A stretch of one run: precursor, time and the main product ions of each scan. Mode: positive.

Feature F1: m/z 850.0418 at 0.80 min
180.073=328  228.922=467  298.814=321  359.944=416  391.936=408  431.953=343  443.943=306  453.891=314  584.982=408  675.979=321  743.814=365  762.916=423  808.002=999  809.029=401

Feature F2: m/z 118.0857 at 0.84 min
75.039=255  102.054=230  118.084=999

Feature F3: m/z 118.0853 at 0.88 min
98.957=141  118.086=999

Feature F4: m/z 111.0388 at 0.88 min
79.019=420  87.002=366  88.023=353  95.951=40  98.977=127  99.009=999  99.028=420  108.015=333

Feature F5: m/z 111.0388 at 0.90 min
79.016=931  88.021=783  90.892=340  91.093=318  96.011=999  97.026=829  98.099=227  98.937=318  99.012=590  99.925=136  101.025=931

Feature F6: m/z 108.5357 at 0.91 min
87.002=971  88.002=999  90.943=577  96.007=859

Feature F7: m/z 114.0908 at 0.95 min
88.890=192  114.092=999

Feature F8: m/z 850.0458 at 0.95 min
232.915=429  346.983=388  430.999=413  465.964=512  533.063=396  555.200=413  571.145=405  584.837=528  613.373=396  694.010=371  807.995=999  808.140=495  808.994=462  810.018=636

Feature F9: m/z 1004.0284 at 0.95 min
313.206=316  452.930=376  653.819=341  680.129=418  712.832=376  761.987=350  803.761=341  819.369=324  848.559=307  851.956=401  898.704=538  944.002=999  944.999=760  968.853=367

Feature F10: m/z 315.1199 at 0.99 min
121.104=379  137.015=310  149.058=999  187.119=351  201.180=214  211.202=248  237.038=234  254.906=296  269.042=303  274.914=351  278.820=41

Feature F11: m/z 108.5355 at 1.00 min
87.001=256  89.504=215  90.947=235  97.515=264  98.511=999  98.580=122  98.631=102

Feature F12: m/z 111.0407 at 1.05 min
87.006=824  98.898=473  100.052=333  101.108=438  108.019=999

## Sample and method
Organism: Homo sapiens
Acquired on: maXis
Study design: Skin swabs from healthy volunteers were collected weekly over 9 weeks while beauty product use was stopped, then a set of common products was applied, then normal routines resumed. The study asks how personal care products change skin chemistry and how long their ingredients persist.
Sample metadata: material: skin swab, Armpit; clinical group: healthy; time: week 9; treatment: personal products resumed; method: C18 positive ESI, maXis Q-TOF
Project: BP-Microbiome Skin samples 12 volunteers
